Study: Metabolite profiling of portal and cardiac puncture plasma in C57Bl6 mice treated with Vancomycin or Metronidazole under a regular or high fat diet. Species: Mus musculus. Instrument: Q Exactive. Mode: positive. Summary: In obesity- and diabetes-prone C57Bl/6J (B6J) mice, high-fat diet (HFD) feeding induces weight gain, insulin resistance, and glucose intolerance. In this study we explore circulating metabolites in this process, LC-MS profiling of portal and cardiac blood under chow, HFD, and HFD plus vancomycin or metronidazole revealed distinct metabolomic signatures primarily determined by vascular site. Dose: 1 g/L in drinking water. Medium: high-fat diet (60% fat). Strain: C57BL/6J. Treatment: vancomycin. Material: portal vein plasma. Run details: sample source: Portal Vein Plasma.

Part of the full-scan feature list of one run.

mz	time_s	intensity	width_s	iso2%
72.044	249	2.9e5	7	-
510.203	249	2.3e5	4	-
496.764	249	2.2e5	7	-
699.204	249	2.1e5	7	-
116.053	250	2.9e6	1	-
748.534	250	2.2e5	9	-
344.225	250	2.0e5	65	-
141.017	250	2.3e6	3	-
470.849	250	3.5e5	12	-
458.329	250	1.9e5	9	-
73.039	250	4.6e5	7	-
130.060	250	4.2e5	24	-
499.368	250	4.7e5	11	-
698.208	250	3.0e5	8	-
133.067	250	2.5e5	3	-
176.091	250	2.3e5	8	-
498.762	250	2.2e5	6	-
473.836	251	2.5e6	11	-
479.830	251	2.5e6	10	2
267.057	251	2.2e6	7	-
194.065	251	8.2e5	11	-
470.348	251	7.5e5	11	-
503.866	251	5.3e5	10	-
400.288	251	3.5e5	9	-
287.108	251	6.5e5	7	-
441.828	251	3.4e5	12	-
528.390	251	3.0e5	10	-
234.132	251	2.8e5	11	-
158.080	252	7.0e5	8	-
505.864	252	4.2e5	10	-
476.838	252	7.4e5	10	-
174.075	252	2.1e5	15	-
444.054	252	9.9e5	44	-
497.057	253	6.0e5	41	-
177.038	253	5.3e5	9	-
144.065	253	5.3e5	10	-
218.065	253	3.2e5	9	-
85.039	253	2.0e5	13	-
159.028	253	1.3e6	9	-
247.116	253	1.9e5	8	-
204.086	253	8.8e5	10	-
133.085	253	2.8e5	14	-
395.045	253	2.1e5	33	-
212.148	253	3.8e5	11	-
503.048	253	2.5e5	40	-
495.060	253	2.0e5	34	-
711.064	254	1.4e6	44	-
95.012	254	2.2e5	8	-
717.055	254	7.8e5	48	-
202.070	254	6.5e5	16	-
501.051	254	5.7e5	40	-
282.153	254	4.7e5	8	-
271.091	254	3.8e5	9	-
310.184	254	3.8e5	8	-
164.037	254	5.4e5	11	-
180.101	255	4.1e5	7	-
198.075	255	3.2e5	10	-
450.045	255	2.7e5	44	-
264.088	255	4.3e5	10	-
446.051	256	1.0e6	48	-
217.103	256	6.1e5	9	-
184.059	256	5.4e5	14	-
154.060	256	5.4e5	10	-
209.055	256	1.9e6	10	-
713.061	256	1.7e6	49	-
216.085	256	1.4e6	13	-
166.049	256	8.2e5	8	-
155.044	256	7.8e5	8	-
499.054	256	7.5e5	40	-
248.093	256	6.1e5	9	-
179.044	256	5.5e5	10	-
283.048	256	3.6e5	32	-
148.038	256	1.9e5	9	-
391.051	256	3.8e5	48	-
287.042	257	3.4e5	33	-
342.042	258	5.6e5	33	-
338.048	258	1.7e6	32	-
340.045	258	1.2e6	49	-
179.040	258	5.2e5	30	-
138.054	259	8.3e5	10	-
448.048	259	6.8e5	44	-
393.048	259	3.7e5	44	-
397.924	259	1.9e5	8	-
715.058	259	1.3e6	48	-
177.043	259	5.1e5	32	-
719.052	259	3.4e5	44	-
714.059	259	2.0e5	30	-
709.067	259	7.0e5	44	-
168.065	259	2.6e5	10	-
186.075	259	6.4e5	11	-
166.085	259	2.8e5	7	-
286.101	259	2.7e5	11	-
336.051	260	8.2e5	32	-
286.074	260	7.0e5	8	-
285.045	260	5.9e5	48	-
224.127	260	2.1e5	8	-
152.070	260	2.9e5	6	-
521.382	260	4.7e5	10	-
550.904	260	1.9e5	10	-
100.075	262	3.3e5	11	-
118.086	262	4.1e5	5	-
463.340	263	7.3e5	10	-
492.361	263	6.8e5	10	-
222.147	263	3.5e5	6	-
130.158	263	1.3e6	19	-
153.040	263	5.2e5	10	-
158.044	263	4.8e5	10	-
442.057	263	3.7e5	46	-
263.101	263	2.6e5	12	-
127.111	263	2.1e5	13	-
552.057	263	1.9e5	29	-
707.070	263	1.9e5	42	-
275.145	263	2.0e5	8	-
553.056	263	1.9e5	23	-
434.319	263	5.4e5	10	-
521.883	263	3.1e5	10	-
550.403	263	2.9e5	10	-
173.066	264	7.1e5	7	-
270.189	264	4.4e5	6	-
150.091	264	3.0e5	4	-
74.096	264	2.2e6	14	-
253.163	264	1.1e6	7	-
285.080	264	2.6e5	10	-
302.069	265	3.0e5	11	-
74.096	265	2.2e6	2	-
130.158	265	1.3e6	2	-
328.230	266	6.4e5	8	-
311.204	267	3.2e5	7	-
130.158	267	1.5e6	3	-
93.036	268	2.5e6	6	4
274.120	268	3.7e5	7	-
121.071	268	1.7e6	5	-
74.096	268	2.2e6	2	-
474.203	269	6.0e5	4	-
214.154	269	1.9e5	4	-
102.066	269	1.7e6	6	-
188.091	269	3.1e5	11	-
572.415	270	3.5e5	9	-
386.272	270	4.2e5	10	-
74.096	271	3.1e6	4	-
239.116	271	6.3e5	3	-
143.154	271	2.1e5	25	-
302.069	271	4.6e5	10	-
444.314	271	2.5e5	10	-
550.626	271	2.0e5	4	-
514.374	272	7.0e5	9	-
601.436	272	1.9e5	8	-
130.158	272	2.1e6	5	-
543.395	272	4.9e5	9	-
140.053	272	4.5e5	6	-
572.916	273	2.1e5	8	-
514.876	273	3.8e5	9	-
456.834	273	3.0e5	8	-
485.353	273	6.8e5	9	-
144.981	273	3.7e5	24	-
456.332	274	5.4e5	9	-
140.106	275	4.8e5	13	-
220.018	275	4.5e5	8	-
130.158	276	2.3e6	3	-
158.044	276	4.9e5	6	-
134.044	276	5.9e5	6	-
190.070	276	1.9e6	8	-
176.054	276	1.2e6	6	-
172.059	276	5.2e5	8	-
427.311	276	2.7e5	8	-
130.049	276	1.7e6	6	-
146.980	277	2.6e5	24	-
148.060	277	2.4e5	8	-
83.060	277	8.1e5	12	-
275.068	277	2.0e5	6	-
162.075	277	3.0e5	10	-
623.447	277	1.9e5	6	-
130.049	277	1.7e6	3	-
332.329	277	9.8e5	8	4
565.407	277	4.6e5	5	-
85.028	277	4.1e5	12	-
594.929	277	1.9e5	5	-
305.301	278	3.6e5	8	-
137.045	278	3.3e5	5	-
204.086	278	2.2e5	5	-
130.158	278	2.5e6	3	-
79.021	278	1.9e6	1	-
118.049	278	6.4e5	5	-
536.387	278	4.3e5	4	-
594.428	278	3.1e5	5	-
139.122	278	2.5e5	17	-
122.096	278	2.2e5	12	-
97.028	278	2.2e5	9	-
304.297	279	1.6e6	8	-
76.039	279	4.9e5	5	-
127.038	279	4.3e5	11	-
285.088	279	4.0e5	8	-
163.059	279	3.0e5	9	-
171.185	279	2.7e5	19	-
262.073	279	2.3e5	22	-
228.267	279	1.9e5	10	-
198.096	279	1.1e6	8	-
248.093	279	4.6e5	3	-
507.366	279	3.1e5	5	-
276.072	279	2.5e5	7	-
244.062	279	2.8e6	10	4
180.086	279	5.6e5	10	-
262.178	279	5.0e5	14	-
145.049	279	4.1e5	12	-
261.089	279	2.9e5	25	-
168.065	279	2.6e5	4	-
130.158	279	2.6e6	3	-
531.307	279	1.1e6	4	-
102.127	279	8.4e5	14	-
261.129	279	3.0e5	5	-
496.270	280	8.9e5	4	-
186.221	280	3.4e5	7	-
501.284	280	2.1e5	2	-
517.327	281	1.9e6	3	-
538.277	281	1.3e6	3	-
500.300	281	6.8e5	2	-
226.036	281	5.0e5	3	-
483.294	281	3.0e5	2	-
126.021	281	1.9e6	3	-
168.031	281	1.2e6	2	-
514.280	281	1.1e6	3	-
515.312	281	9.6e5	3	-
198.042	281	2.8e5	1	-
337.271	281	7.3e5	2	-
497.301	281	5.2e5	2	-
450.264	281	2.7e5	2	-
339.287	282	6.1e5	3	-
282.277	282	5.2e5	2	-
478.259	282	5.0e5	2	-
558.288	282	1.0e6	2	-
83.016	282	6.5e5	2	-
159.927	283	7.4e5	2	-
561.353	283	2.9e6	3	-
159.988	283	3.2e5	5	-
256.174	284	9.3e5	2	-
536.386	284	3.7e5	2	-
239.147	284	2.4e6	13	-
408.177	284	4.1e5	4	-
697.204	284	1.1e6	4	-
639.729	284	9.9e5	5	-
157.027	285	2.3e6	3	-
195.122	285	2.5e6	2	-
168.064	286	4.6e5	2	-
259.073	286	8.1e5	5	-
161.026	286	1.3e6	2	-
159.931	286	8.0e5	6	-
151.096	286	5.2e5	7	-
218.047	286	8.5e5	4	-
151.060	286	4.2e5	2	-
139.053	287	4.1e5	3	-
101.003	287	1.7e6	6	-
284.205	287	7.9e5	3	-
430.298	287	1.1e6	1	-
408.198	288	4.8e5	5	-
639.728	289	8.0e5	4	-
151.061	290	6.7e5	3	-
159.928	291	9.2e5	1	-
204.055	291	1.4e6	5	-
372.256	291	9.6e5	3	-
616.171	291	8.0e5	3	-
139.053	291	2.9e5	3	-
159.930	292	6.4e5	2	-
244.077	292	6.4e5	2	-
181.089	293	5.9e5	3	-
639.738	293	5.6e5	2	-
391.098	293	9.0e5	2	-
529.379	293	7.6e5	4	-
158.034	293	1.3e6	2	-
138.042	293	8.9e5	3	-
159.931	294	4.8e5	3	-
162.075	294	7.5e5	7	-
109.028	294	4.6e5	3	-
199.100	294	1.2e6	8	-
163.059	295	1.4e6	5	-
145.049	295	2.8e6	10	-
366.098	295	3.8e5	3	-
138.048	295	2.7e6	6	-
81.025	296	3.1e6	2	-
500.358	296	3.5e5	3	-
85.028	297	1.6e6	11	-
163.059	297	1.5e6	6	-
81.019	297	4.9e5	4	-
638.452	297	3.5e5	2	-
200.100	297	3.3e5	3	-
639.726	297	3.2e5	3	-
538.278	297	1.7e6	4	-
609.431	297	3.4e5	4	-
259.102	297	3.4e5	3	-
144.065	297	3.0e5	2	-
271.091	298	9.5e5	7	-
482.283	298	2.5e5	2	-
127.038	298	1.4e6	8	-
219.025	298	3.0e5	3	-
492.214	298	2.7e5	1	-
97.028	299	8.6e5	8	-
580.914	299	3.8e5	3	-
383.113	299	3.5e5	3	-
471.338	299	2.7e5	4	-
410.048	299	2.4e5	3	-
159.930	299	2.4e5	3	-
360.147	299	2.3e5	1	-
154.049	299	2.3e6	5	-
136.039	299	1.3e6	4	-
244.078	299	1.1e6	4	-
198.184	299	3.5e5	2	-
177.065	299	3.0e5	2	-
639.735	299	2.2e5	2	-
590.407	299	2.1e5	2	-
442.316	299	2.0e5	2	-
651.529	299	4.3e5	2	-
344.080	299	3.5e5	4	-
151.096	300	5.8e5	7	-
204.086	300	2.9e5	2	-
275.991	300	2.2e5	4	-
639.725	300	2.1e5	3	-
155.052	300	2.0e5	3	-
625.514	301	9.5e5	3	-
227.149	301	8.4e5	5	-
652.532	301	2.3e5	3	-
81.025	302	1.2e6	2	-
623.498	302	3.4e5	2	-
532.366	302	3.1e5	5	-
534.326	302	8.2e5	3	-
599.499	302	2.4e6	3	-
499.289	302	3.4e5	2	-
517.300	302	3.2e5	2	-
630.544	302	2.9e5	4	-
117.054	302	2.0e5	2	-
551.392	303	8.0e5	8	-
538.278	303	3.7e5	2	-
262.163	303	2.3e5	5	-
519.374	303	1.9e5	1	-
580.412	303	6.3e5	9	-
689.485	303	3.0e5	5	-
522.371	304	8.0e5	6	-
342.137	304	3.1e5	2	-
248.111	304	2.2e5	5	-
617.174	304	2.1e5	2	-
603.531	304	2.7e6	3	13
601.515	304	9.6e5	3	-
661.469	304	2.8e5	3	-
168.122	304	1.8e5	4	-
136.061	305	5.0e5	3	-
181.052	305	2.5e5	5	-
474.324	305	5.5e5	6	-
631.445	305	1.1e6	7	-
660.466	305	6.0e5	7	-
152.056	305	4.6e5	4	-
577.516	306	4.1e5	3	-
226.127	306	2.9e5	4	-
499.692	306	1.9e5	2	-
575.499	306	1.5e6	3	-
172.096	306	2.6e5	7	-
741.021	306	2.2e5	4	-
603.428	306	3.5e5	6	-
190.106	306	3.5e5	7	-
712.501	306	2.0e5	9	-
269.099	307	3.3e5	5	-
493.852	307	2.7e5	5	-
602.425	307	1.3e6	7	-
239.147	308	1.4e6	27	-
416.283	308	7.0e5	6	-
493.350	308	5.5e5	7	-
712.000	308	3.9e5	7	-
740.520	308	2.5e5	5	-
202.052	308	2.0e5	5	-
74.096	308	2.2e6	4	-
464.329	308	3.3e5	8	-
391.099	309	5.6e5	3	-
284.205	309	4.0e5	16	-
162.075	309	7.0e5	8	-
307.024	309	2.5e5	4	-
711.498	309	4.9e5	8	-
219.025	309	3.0e5	5	-
240.151	309	1.9e5	13	-
573.404	309	1.1e6	8	-
83.060	309	9.9e5	25	-
263.072	309	7.5e5	13	-
682.979	309	5.1e5	8	-
166.071	309	3.8e5	6	-
240.179	310	4.0e5	29	-
328.230	310	4.0e5	7	-
85.039	310	2.2e5	23	-
300.199	310	2.2e6	8	-
358.241	310	4.2e5	6	-
298.112	311	1.1e6	8	-
320.094	311	4.1e5	5	-
305.155	311	1.9e5	6	-
544.384	311	8.8e5	8	-
573.906	311	6.5e5	8	-
283.173	311	1.0e6	7	-
682.478	311	6.9e5	8	-
534.049	311	2.3e5	4	-
235.091	312	4.3e5	8	-
184.057	312	2.7e5	7	-
268.077	312	2.1e5	9	-
80.020	312	1.4e6	4	-
533.715	312	2.1e5	5	-
216.084	312	7.0e5	75	-
653.458	313	1.0e6	7	-
